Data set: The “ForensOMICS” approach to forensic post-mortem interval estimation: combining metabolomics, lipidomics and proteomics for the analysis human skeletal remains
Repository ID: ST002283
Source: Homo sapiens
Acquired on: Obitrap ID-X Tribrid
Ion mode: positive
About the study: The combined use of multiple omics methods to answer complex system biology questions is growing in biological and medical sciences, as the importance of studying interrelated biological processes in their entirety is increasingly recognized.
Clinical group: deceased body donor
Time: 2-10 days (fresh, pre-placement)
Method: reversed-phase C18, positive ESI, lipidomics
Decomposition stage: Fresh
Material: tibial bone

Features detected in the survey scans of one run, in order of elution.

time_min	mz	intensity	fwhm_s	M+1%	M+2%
3.80	801.6285	5.4e5	10	-	-
3.80	1030.7756	5.4e5	11	-	-
3.80	801.5891	5.2e5	13	-	-
3.82	393.2997	1.3e6	4	-	-
3.82	866.6353	7.1e5	16	-	-
3.82	785.5979	6.0e5	11	-	-
3.82	418.3466	5.2e5	5	-	-
3.83	728.5910	2.6e6	5	46	-
3.83	830.6353	1.4e6	11	-	-
3.83	487.3625	1.4e6	7	-	-
3.83	986.7487	1.3e6	10	-	-
3.83	372.3209	1.0e6	6	-	-
3.83	1014.7812	1.0e6	10	-	-
3.83	733.5482	9.9e5	3	67	-
3.83	860.5949	9.5e5	8	-	-
3.83	575.4146	8.9e5	9	-	-
3.83	808.5954	8.6e5	16	-	-
3.83	868.6514	8.2e5	29	-	-
3.83	981.7029	8.2e5	7	-	-
3.83	1020.7427	7.2e5	7	-	-
3.83	619.4416	6.7e5	8	-	-
3.83	940.7084	6.5e5	16	-	-
3.83	523.3990	6.3e5	6	-	-
3.83	827.6070	6.2e5	12	-	-
3.83	955.6865	6.1e5	9	-	-
3.83	969.6655	6.0e5	5	-	-
3.83	775.5712	5.8e5	13	-	-
3.83	840.6200	5.8e5	13	-	-
3.83	879.6130	5.7e5	14	-	-
3.83	561.3991	5.5e5	10	-	-
3.83	953.6718	5.3e5	9	-	-
3.84	1013.7703	9.1e5	14	-	-
3.86	971.7595	6.1e5	10	-	-
3.87	367.3379	3.4e6	6	30	-
3.87	819.5973	3.2e6	2	67	16
3.87	840.6569	2.9e6	15	53	-
3.87	835.5907	2.8e6	2	36	-
3.87	647.4876	2.7e6	9	50	-
3.87	673.5020	2.6e6	3	45	-
3.87	845.6128	2.5e6	2	58	-
